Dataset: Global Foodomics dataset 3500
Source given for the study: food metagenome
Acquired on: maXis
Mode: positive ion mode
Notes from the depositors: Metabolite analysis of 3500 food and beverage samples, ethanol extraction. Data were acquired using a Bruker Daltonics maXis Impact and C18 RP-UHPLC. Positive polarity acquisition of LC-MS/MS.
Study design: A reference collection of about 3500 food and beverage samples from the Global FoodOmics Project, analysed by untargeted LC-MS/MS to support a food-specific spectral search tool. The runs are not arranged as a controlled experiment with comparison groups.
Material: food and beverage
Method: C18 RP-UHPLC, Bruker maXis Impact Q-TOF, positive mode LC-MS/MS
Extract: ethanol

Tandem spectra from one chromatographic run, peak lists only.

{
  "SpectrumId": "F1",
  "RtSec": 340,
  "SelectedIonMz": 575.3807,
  "peakList": [[107.086, 9], [115.076, 5], [123.041, 11], [125.060, 6], [137.057, 12], [139.075, 7], [140.078, 5], [145.104, 5], [163.075, 6], [164.081, 18], [165.054, 9], [181.084, 5], [182.096, 5], [197.080, 15], [209.080, 11], [210.089, 9], [211.093, 8], [213.164, 8], [217.078, 5], [235.133, 11], [255.120, 11], [269.141, 6], [311.148, 7], [335.149, 6], [351.182, 7], [366.301, 14], [378.305, 6], [438.322, 15], [439.327, 9], [515.363, 8], [516.371, 10], [572.035, 7], [573.290, 8], [575.380, 100]]
}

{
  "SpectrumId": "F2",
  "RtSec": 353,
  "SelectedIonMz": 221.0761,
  "peakList": [[109.011, 19], [115.006, 5], [124.024, 11], [136.024, 25], [139.007, 7], [150.038, 29], [151.042, 8], [161.015, 5], [171.031, 4], [177.048, 63], [178.057, 6], [203.068, 8], [221.077, 100]]
}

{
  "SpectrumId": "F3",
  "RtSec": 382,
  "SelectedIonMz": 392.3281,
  "peakList": [[95.060, 6], [107.084, 3], [109.072, 3], [109.103, 3], [111.051, 3], [119.086, 2], [121.076, 3], [122.074, 2], [123.083, 3], [137.096, 3], [139.006, 4], [139.077, 2], [181.085, 2], [219.103, 3], [233.117, 2], [254.283, 3], [267.284, 2], [277.140, 2], [305.299, 2], [317.274, 2], [319.312, 100], [320.315, 21], [321.291, 48], [322.291, 2], [331.318, 4], [335.183, 2], [346.321, 56], [347.323, 8], [348.336, 28], [349.341, 5], [357.295, 5], [392.328, 91]]
}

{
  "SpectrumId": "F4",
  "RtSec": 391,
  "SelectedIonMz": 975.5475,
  "peakList": [[104.108, 32], [105.111, 8], [123.044, 6], [184.074, 37], [198.054, 5], [216.065, 7], [255.123, 4], [318.305, 7], [335.259, 57], [336.262, 14], [359.258, 56], [360.265, 19], [455.214, 4], [456.222, 4], [458.265, 18], [476.277, 69], [477.279, 9], [478.276, 5], [481.234, 43], [482.262, 17], [483.262, 9], [498.262, 10], [500.278, 77], [501.278, 25], [502.279, 8], [516.313, 6], [517.310, 4], [518.326, 53], [519.326, 12], [537.310, 9], [537.799, 4], [540.306, 100], [541.309, 32], [542.312, 9], [556.274, 4], [564.306, 8]]
}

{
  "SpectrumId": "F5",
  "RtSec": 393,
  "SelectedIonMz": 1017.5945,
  "peakList": [[104.108, 24], [184.074, 38], [185.075, 2], [476.283, 2], [481.234, 6], [500.311, 5], [505.232, 7], [506.239, 2], [518.324, 100], [519.327, 30], [520.332, 7], [522.259, 4], [524.318, 4], [540.307, 10], [541.312, 6], [542.325, 83], [543.329, 28], [544.330, 5], [564.306, 18], [565.310, 8]]
}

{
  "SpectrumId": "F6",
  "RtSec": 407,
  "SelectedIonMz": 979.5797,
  "peakList": [[155.012, 2], [173.021, 3], [198.054, 2], [203.181, 2], [216.064, 8], [263.237, 2], [269.229, 2], [287.238, 4], [306.280, 3], [330.279, 6], [337.275, 59], [338.277, 13], [361.275, 67], [362.278, 17], [363.283, 2], [417.242, 3], [441.243, 2], [460.283, 17], [461.288, 4], [478.294, 73], [479.297, 19], [480.303, 3], [484.283, 22], [485.286, 6], [500.277, 2], [502.294, 100], [503.297, 29], [504.300, 6]]
}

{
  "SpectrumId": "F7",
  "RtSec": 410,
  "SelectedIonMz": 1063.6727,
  "peakList": [[104.108, 24], [184.074, 43], [185.077, 3], [483.251, 4], [502.330, 5], [520.341, 100], [521.344, 30], [522.347, 5], [526.331, 5], [542.322, 10], [543.327, 3], [544.341, 95], [545.345, 28], [546.346, 6], [1063.673, 28]]
}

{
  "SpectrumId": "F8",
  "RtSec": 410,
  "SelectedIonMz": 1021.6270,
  "peakList": [[104.108, 15], [184.074, 28], [483.249, 4], [502.329, 4], [520.341, 100], [521.345, 30], [522.348, 5], [526.332, 2], [542.321, 11], [543.328, 3], [544.341, 42], [545.345, 13], [566.321, 3]]
}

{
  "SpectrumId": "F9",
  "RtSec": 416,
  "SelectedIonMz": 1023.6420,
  "peakList": [[184.074, 100], [185.079, 7], [387.290, 3], [478.334, 2], [496.342, 74], [497.345, 24], [498.347, 3], [508.341, 3], [518.324, 3], [520.341, 10], [521.341, 2], [528.310, 8], [542.326, 2], [544.341, 2], [550.294, 2]]
}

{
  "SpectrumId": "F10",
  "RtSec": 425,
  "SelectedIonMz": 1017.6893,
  "peakList": [[104.108, 9], [184.074, 100], [185.077, 6], [478.332, 4], [485.264, 3], [496.341, 74], [497.344, 18], [498.349, 3], [504.345, 2], [518.323, 2], [522.357, 56], [523.359, 18], [524.362, 4], [544.338, 11], [545.338, 3], [1017.688, 27]]
}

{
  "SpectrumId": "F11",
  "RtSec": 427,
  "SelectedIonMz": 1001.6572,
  "peakList": [[184.074, 100], [185.078, 6], [339.291, 6], [480.307, 7], [496.341, 10], [497.344, 3], [504.345, 3], [518.321, 2], [522.356, 76], [523.361, 21], [524.360, 3]]
}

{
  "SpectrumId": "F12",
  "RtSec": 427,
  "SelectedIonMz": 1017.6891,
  "peakList": [[104.109, 12], [105.112, 4], [123.043, 2], [146.984, 3], [184.074, 100], [185.077, 4], [197.078, 2], [339.290, 16], [340.292, 3], [459.246, 2], [462.302, 5], [463.305, 2], [478.333, 5], [480.312, 20], [481.310, 4], [485.259, 6], [496.342, 63], [497.344, 22], [498.339, 2], [502.288, 3], [504.312, 3], [504.349, 4], [510.355, 2], [511.361, 3], [518.323, 8], [522.357, 56], [523.361, 18], [534.358, 12], [535.356, 4], [536.372, 2], [544.337, 13], [545.342, 3], [546.355, 6], [568.342, 2], [1017.693, 16]]
}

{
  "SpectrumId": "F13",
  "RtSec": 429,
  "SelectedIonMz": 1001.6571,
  "peakList": [[104.107, 6], [184.074, 100], [185.079, 6], [339.290, 10], [459.249, 5], [462.300, 3], [480.310, 10], [481.311, 3], [496.340, 14], [497.341, 4], [502.297, 2], [504.342, 2], [518.322, 9], [519.326, 4], [520.332, 3], [522.357, 90], [523.361, 29], [524.275, 4], [524.359, 5], [544.343, 6], [546.357, 3], [570.355, 2]]
}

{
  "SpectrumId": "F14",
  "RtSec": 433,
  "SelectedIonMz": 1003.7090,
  "peakList": [[104.108, 19], [184.074, 21], [480.346, 30], [481.350, 8], [482.362, 43], [483.366, 12], [484.368, 2], [504.346, 5], [522.357, 100], [523.360, 30], [524.362, 5], [544.339, 6], [1001.695, 7], [1003.710, 10]]
}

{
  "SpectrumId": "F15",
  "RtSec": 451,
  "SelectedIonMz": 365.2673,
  "peakList": [[95.086, 7], [109.067, 7], [109.101, 9], [114.066, 100], [119.090, 5], [123.043, 15], [123.080, 5], [125.059, 6], [137.095, 9], [147.117, 5], [153.053, 5], [167.991, 7], [181.121, 5], [193.085, 14], [195.098, 10], [209.079, 9], [219.137, 6], [223.096, 6], [249.113, 5], [305.149, 5], [307.147, 6], [319.148, 5], [320.308, 15], [350.246, 5], [363.141, 6], [365.266, 43]]
}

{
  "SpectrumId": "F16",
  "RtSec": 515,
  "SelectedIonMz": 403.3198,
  "peakList": [[97.065, 4], [99.042, 4], [105.072, 4], [113.060, 5], [123.041, 7], [123.082, 5], [137.055, 6], [137.099, 9], [155.109, 4], [165.053, 4], [169.086, 5], [171.142, 12], [175.112, 4], [179.105, 6], [181.083, 11], [183.064, 7], [184.071, 4], [197.079, 8], [211.095, 5], [237.115, 6], [255.121, 7], [330.157, 4], [401.215, 4], [403.320, 100]]
}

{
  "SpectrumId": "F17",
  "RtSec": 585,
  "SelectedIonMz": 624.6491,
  "peakList": [[312.327, 67], [313.330, 15], [314.334, 2], [393.973, 2], [455.988, 3], [475.996, 3], [477.990, 4], [540.007, 12], [558.017, 4], [622.030, 100], [623.033, 18]]
}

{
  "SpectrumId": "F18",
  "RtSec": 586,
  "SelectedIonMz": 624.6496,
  "peakList": [[312.327, 6], [393.971, 3], [455.989, 3], [475.995, 3], [477.991, 5], [540.007, 13], [558.018, 4], [622.030, 100], [623.033, 18]]
}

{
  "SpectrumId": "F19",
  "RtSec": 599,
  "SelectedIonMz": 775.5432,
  "peakList": [[117.090, 5], [123.042, 14], [123.081, 6], [137.058, 11], [179.071, 5], [181.085, 10], [184.074, 100], [185.077, 10], [193.086, 7], [197.080, 15], [209.077, 10], [211.095, 7], [223.095, 7], [237.110, 7], [251.125, 8], [255.122, 6], [261.222, 19], [267.119, 6], [271.116, 5], [283.116, 6], [311.146, 6], [341.158, 5], [353.270, 9], [357.152, 6], [385.184, 5], [389.254, 11], [397.182, 7], [403.197, 8], [405.260, 5], [413.178, 5], [415.193, 6], [447.292, 6], [563.381, 6], [621.414, 8], [756.548, 5], [775.541, 9]]
}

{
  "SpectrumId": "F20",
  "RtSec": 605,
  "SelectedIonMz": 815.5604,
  "peakList": [[117.091, 1], [123.042, 4], [137.058, 3], [167.993, 3], [177.088, 1], [179.106, 2], [181.083, 1], [184.074, 31], [185.076, 3], [195.100, 2], [197.081, 3], [209.080, 1], [211.094, 2], [223.093, 2], [237.109, 2], [255.121, 1], [267.121, 1], [271.115, 2], [325.163, 1], [341.156, 2], [397.183, 1], [413.186, 1], [425.212, 1], [427.194, 1], [441.214, 1], [447.289, 1], [457.198, 1], [459.220, 1], [563.377, 1], [621.421, 1], [671.499, 1], [679.467, 1], [737.500, 1], [798.478, 3], [799.483, 1], [815.561, 100]]
}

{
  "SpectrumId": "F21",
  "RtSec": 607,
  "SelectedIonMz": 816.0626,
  "peakList": [[123.044, 2], [137.057, 2], [167.995, 8], [179.068, 2], [181.085, 3], [184.073, 41], [185.076, 3], [193.083, 1], [195.099, 1], [197.080, 2], [209.080, 3], [211.099, 1], [223.095, 2], [235.135, 1], [237.110, 2], [251.126, 2], [253.105, 2], [255.124, 2], [269.137, 2], [291.117, 1], [325.166, 1], [385.187, 2], [411.198, 1], [425.215, 2], [439.233, 1], [443.227, 2], [499.249, 1], [671.497, 2], [672.508, 3], [679.461, 1], [798.485, 5], [799.487, 3], [813.406, 1], [813.626, 2], [814.562, 2], [816.061, 100]]
}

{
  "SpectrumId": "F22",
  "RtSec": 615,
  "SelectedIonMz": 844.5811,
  "peakList": [[123.041, 3], [123.080, 2], [137.058, 3], [179.105, 1], [181.085, 2], [184.073, 4], [186.127, 1], [195.099, 1], [197.078, 2], [209.079, 2], [211.095, 2], [223.095, 1], [237.109, 2], [251.127, 1], [253.107, 1], [267.120, 1], [295.153, 1], [351.182, 1], [359.257, 1], [369.153, 1], [381.190, 1], [385.184, 1], [389.248, 1], [397.184, 1], [413.185, 1], [415.191, 1], [431.189, 1], [443.221, 1], [447.296, 1], [455.227, 1], [471.213, 1], [505.334, 2], [563.379, 1], [621.413, 1], [737.511, 1], [844.582, 100]]
}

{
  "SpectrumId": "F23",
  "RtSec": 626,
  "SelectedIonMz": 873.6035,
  "peakList": [[95.087, 1], [117.092, 1], [123.042, 2], [123.081, 1], [137.056, 1], [175.133, 1], [181.085, 1], [186.123, 1], [193.082, 1], [197.079, 1], [209.081, 1], [211.097, 1], [235.132, 1], [237.110, 1], [253.103, 1], [255.119, 1], [267.123, 1], [271.117, 1], [283.114, 1], [311.146, 1], [323.149, 1], [363.175, 1], [389.254, 1], [447.291, 1], [457.203, 1], [459.214, 1], [483.252, 1], [505.339, 2], [563.374, 1], [621.418, 2], [679.458, 1], [737.503, 1], [795.549, 1], [871.445, 1], [871.628, 1], [873.602, 100]]
}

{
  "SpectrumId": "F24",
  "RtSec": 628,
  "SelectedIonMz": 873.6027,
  "peakList": [[115.075, 1], [117.092, 1], [123.041, 2], [123.081, 1], [137.058, 1], [139.074, 1], [153.090, 1], [157.105, 1], [157.122, 1], [175.135, 1], [181.085, 1], [195.102, 1], [197.079, 1], [209.081, 1], [223.094, 1], [233.174, 1], [237.111, 2], [251.125, 1], [253.141, 1], [255.123, 1], [273.184, 1], [293.140, 1], [341.157, 1], [389.250, 1], [441.209, 1], [447.294, 1], [505.341, 1], [563.375, 1], [621.426, 1], [679.460, 2], [680.463, 1], [737.506, 1], [795.540, 1], [871.442, 1], [871.632, 1], [873.603, 100]]
}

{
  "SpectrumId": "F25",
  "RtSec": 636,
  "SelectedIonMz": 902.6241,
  "peakList": [[117.092, 2], [123.043, 2], [137.057, 2], [151.075, 1], [175.135, 1], [181.085, 1], [195.099, 1], [197.080, 1], [209.081, 1], [211.095, 1], [233.175, 1], [237.112, 2], [273.186, 1], [295.152, 1], [327.143, 1], [389.253, 2], [397.178, 1], [399.201, 1], [447.291, 2], [471.219, 1], [505.333, 2], [563.375, 1], [599.508, 1], [601.521, 1], [603.534, 1], [617.515, 2], [618.519, 1], [621.423, 2], [679.464, 2], [737.502, 2], [795.546, 1], [853.592, 1], [899.452, 1], [899.629, 2], [900.626, 2], [902.623, 100]]
}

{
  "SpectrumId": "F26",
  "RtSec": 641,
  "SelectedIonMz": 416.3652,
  "peakList": [[122.074, 2], [123.043, 2], [123.081, 5], [150.068, 19], [151.076, 100], [152.081, 16], [163.076, 3], [164.083, 4], [177.092, 9], [191.107, 22], [192.112, 4], [205.123, 5], [416.365, 29]]
}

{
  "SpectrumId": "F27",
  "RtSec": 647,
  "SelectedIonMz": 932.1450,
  "peakList": [[123.042, 2], [123.082, 1], [137.058, 1], [139.076, 1], [157.120, 1], [175.132, 1], [181.084, 1], [186.125, 1], [195.099, 1], [197.082, 1], [207.097, 1], [209.077, 1], [211.097, 1], [233.175, 1], [251.125, 1], [255.120, 1], [267.122, 1], [271.122, 1], [295.155, 1], [307.154, 1], [389.259, 1], [403.194, 1], [447.292, 1], [505.331, 2], [515.246, 1], [563.380, 2], [621.421, 1], [622.034, 1], [625.520, 1], [679.464, 1], [737.499, 1], [738.501, 1], [795.541, 1], [854.591, 1], [929.712, 1], [932.147, 100]]
}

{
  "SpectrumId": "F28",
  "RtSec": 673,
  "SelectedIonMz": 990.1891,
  "peakList": [[101.061, 1], [115.074, 1], [117.093, 1], [151.076, 1], [157.122, 1], [159.138, 1], [175.134, 1], [186.122, 2], [215.148, 1], [233.178, 1], [244.166, 1], [251.127, 1], [272.120, 1], [291.218, 1], [302.205, 1], [447.301, 1], [473.234, 1], [505.329, 2], [506.336, 1], [561.357, 1], [563.378, 2], [621.420, 2], [622.030, 2], [622.421, 1], [679.462, 2], [680.458, 1], [737.500, 2], [738.505, 1], [739.509, 1], [795.545, 2], [796.554, 1], [853.598, 2], [911.634, 1], [969.672, 1], [970.682, 1], [990.187, 100]]
}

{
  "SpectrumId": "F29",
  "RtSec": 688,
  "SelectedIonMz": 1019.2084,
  "peakList": [[87.045, 1], [99.083, 3], [115.074, 1], [117.092, 3], [157.121, 2], [163.146, 1], [169.090, 1], [175.135, 2], [186.123, 2], [209.079, 1], [215.150, 1], [233.180, 1], [235.158, 1], [389.259, 1], [447.315, 1], [455.224, 1], [505.337, 3], [543.226, 1], [561.359, 1], [563.390, 2], [621.416, 1], [622.027, 6], [677.430, 1], [679.462, 2], [680.463, 1], [737.499, 3], [795.554, 3], [853.590, 2], [854.593, 1], [911.625, 1], [969.665, 2], [970.681, 1], [1016.973, 1], [1017.510, 1], [1017.691, 2], [1019.207, 100]]
}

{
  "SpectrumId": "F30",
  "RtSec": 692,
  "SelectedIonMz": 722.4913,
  "peakList": [[439.205, 16], [440.209, 5], [495.267, 89], [496.271, 26], [497.275, 4], [551.329, 100], [552.333, 35], [553.337, 7], [607.392, 86], [608.395, 38], [609.397, 8], [663.454, 58], [664.457, 29], [665.459, 6], [685.437, 35], [686.441, 8]]
}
